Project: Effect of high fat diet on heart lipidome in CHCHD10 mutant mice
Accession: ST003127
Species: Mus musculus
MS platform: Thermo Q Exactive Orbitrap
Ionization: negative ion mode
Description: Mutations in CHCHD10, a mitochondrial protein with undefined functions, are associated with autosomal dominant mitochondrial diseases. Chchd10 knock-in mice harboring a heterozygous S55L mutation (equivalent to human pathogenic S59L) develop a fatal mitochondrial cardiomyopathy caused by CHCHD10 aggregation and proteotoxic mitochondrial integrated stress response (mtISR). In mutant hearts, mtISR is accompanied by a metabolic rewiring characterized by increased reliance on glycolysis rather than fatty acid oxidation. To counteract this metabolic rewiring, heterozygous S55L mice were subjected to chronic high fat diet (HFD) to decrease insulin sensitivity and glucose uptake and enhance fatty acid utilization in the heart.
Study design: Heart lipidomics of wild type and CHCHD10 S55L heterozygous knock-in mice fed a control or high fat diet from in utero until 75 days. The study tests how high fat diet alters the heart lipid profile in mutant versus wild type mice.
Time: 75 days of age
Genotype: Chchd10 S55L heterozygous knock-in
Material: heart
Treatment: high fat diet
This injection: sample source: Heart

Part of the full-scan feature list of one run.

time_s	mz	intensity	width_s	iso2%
946	960.4532	1.0e5	11	-
946	915.4715	1.0e5	14	-
946	791.4977	1.0e5	12	-
946	966.4711	8.8e4	12	-
946	784.5494	8.2e4	7	-
946	970.5729	7.4e4	20	-
946	949.4420	7.1e4	8	-
946	1530.0766	7.0e4	11	-
946	894.4724	7.0e4	12	-
946	861.4898	6.3e4	13	-
946	853.4670	5.3e4	13	-
947	902.5920	4.4e5	12	-
947	1517.0549	1.6e5	9	41
947	837.4933	1.4e5	13	-
947	1539.0405	1.3e5	8	47
947	811.4998	1.2e5	9	-
947	1545.0746	8.2e4	13	-
947	905.4816	8.1e4	14	-
947	914.4583	7.9e4	13	-
947	1508.0916	7.7e4	12	-
947	633.8849	6.1e4	13	-
947	265.1474	5.4e4	21	-
947	1537.0436	4.9e4	7	-
948	846.4702	1.1e5	14	-
948	931.4948	9.5e4	15	-
948	1561.0196	6.0e4	7	-
950	297.1528	1.2e5	37	-
950	312.1720	7.2e4	29	-
950	960.5368	6.0e4	10	-
951	802.5517	2.3e5	13	-
951	795.5591	1.9e5	8	-
951	890.5536	1.4e5	12	28
951	873.4989	1.0e5	15	-
951	688.4581	8.2e4	10	-
951	904.5984	6.8e4	13	-
951	924.5604	6.4e4	13	-
951	859.4853	6.3e4	13	-
952	774.5084	3.5e5	13	-
952	856.5089	1.9e5	9	103
952	866.5479	1.4e5	9	-
952	1012.5492	1.2e5	9	-
952	909.5111	1.1e5	12	-
952	768.5392	1.0e5	8	-
952	732.5630	6.1e4	9	-
952	903.4916	6.0e4	6	-
952	924.4998	5.2e4	9	-
953	944.5635	5.5e5	9	23
953	778.5695	2.5e5	10	18
953	961.5509	1.1e5	8	-
953	1290.7367	6.6e4	7	-
953	1006.5348	6.5e4	7	-
953	1585.1194	5.0e4	9	-
954	736.4929	6.4e5	13	-
954	834.5295	2.8e5	14	-
954	988.5455	1.2e5	7	-
954	820.5515	8.6e4	7	-
954	811.5337	8.4e4	13	-
954	922.5682	6.5e4	9	-
954	662.4425	6.5e4	10	-
954	928.5489	6.2e4	9	-
954	1224.7559	5.9e4	8	-
954	836.5367	5.5e4	7	-
954	1004.5237	5.0e4	8	-
954	804.4806	4.9e4	7	-
955	1559.1020	1.4e5	9	-
955	1568.0664	1.0e5	17	-
955	910.5166	9.0e4	21	-
955	1570.0751	7.1e4	5	-
955	904.5405	5.2e4	13	-
957	766.5392	1.2e5	17	-
957	1579.0948	1.1e5	14	78
957	997.5024	8.3e4	6	-
957	780.5179	5.9e4	6	-
957	970.5205	5.5e4	8	-
958	986.5355	5.4e5	23	-
958	797.5351	2.5e5	15	-
958	1048.5054	1.2e5	12	-
958	1002.5054	1.1e5	6	-
958	937.5455	1.0e5	10	-
958	1055.5352	1.0e5	9	-
958	720.4969	9.7e4	7	-
958	1054.5232	9.4e4	7	-
958	806.5351	7.9e4	10	-
958	379.2686	7.0e4	7	-
958	645.4513	5.1e4	9	-
959	935.5346	3.9e5	24	-
959	908.5201	1.7e5	23	-
959	748.5223	1.4e5	9	-
959	1002.5503	1.3e5	16	-
959	916.5713	1.2e5	10	-
959	982.5260	9.4e4	18	-
959	294.1789	8.4e4	10	-
960	1560.1061	1.4e5	8	-
960	1566.9643	1.2e5	58	-
960	312.1718	9.4e4	22	-
960	690.0057	8.9e4	7	-
961	980.5173	4.5e5	15	-
961	902.5312	4.3e5	17	-
961	996.4937	1.1e5	12	-
961	849.8913	9.6e4	9	-
